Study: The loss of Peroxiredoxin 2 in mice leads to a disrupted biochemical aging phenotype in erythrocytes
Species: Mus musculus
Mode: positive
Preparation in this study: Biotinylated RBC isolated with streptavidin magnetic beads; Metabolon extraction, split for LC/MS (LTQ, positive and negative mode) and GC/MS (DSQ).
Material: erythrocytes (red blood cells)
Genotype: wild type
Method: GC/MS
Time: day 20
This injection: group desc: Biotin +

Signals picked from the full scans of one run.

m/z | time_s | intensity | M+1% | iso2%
59.1 | 268 | 3.8e5 | - | -
146.5 | 268 | 1.3e6 | - | -
191.2 | 268 | 3.9e5 | - | -
102.2 | 268 | 3.7e5 | - | -
143.1 | 282 | 2.7e6 | 14 | 6
75.0 | 282 | 1.0e6 | - | -
188.2 | 282 | 5.6e5 | 18 | -
70.1 | 282 | 5.0e5 | - | -
203.3 | 282 | 3.8e5 | 13 | 14
59.1 | 282 | 3.0e5 | - | -
142.6 | 282 | 4.5e5 | - | -
83.9 | 284 | 2.9e6 | - | -
76.0 | 284 | 2.6e6 | - | -
169.3 | 284 | 8.5e5 | - | -
254.6 | 284 | 5.1e5 | - | -
53.1 | 284 | 3.3e5 | - | -
86.1 | 285 | 2.0e8 | 7 | -
73.0 | 285 | 1.0e8 | 8 | 6
85.1 | 285 | 3.0e7 | - | -
198.1 | 285 | 3.0e7 | 14 | 4
77.0 | 285 | 3.0e7 | 12 | 4
58.1 | 285 | 1.9e7 | - | -
56.1 | 285 | 1.7e7 | - | -
72.1 | 285 | 1.6e7 | - | -
57.1 | 285 | 1.2e7 | - | -
70.1 | 285 | 1.2e7 | - | -
127.1 | 285 | 7.1e6 | 13 | 10
120.0 | 285 | 6.2e6 | 11 | 4
84.1 | 285 | 5.6e6 | - | -
130.1 | 285 | 4.5e6 | 17 | 5
69.1 | 285 | 4.5e6 | - | -
71.1 | 285 | 4.4e6 | - | -
170.1 | 285 | 3.9e6 | 9 | 4
255.2 | 285 | 3.2e6 | 17 | 4
59.1 | 285 | 2.8e6 | - | -
197.2 | 285 | 2.7e6 | - | -
113.0 | 285 | 2.4e6 | 14 | -
55.1 | 285 | 2.3e6 | - | -
143.0 | 285 | 1.8e6 | 17 | 22
54.1 | 285 | 1.8e6 | - | -
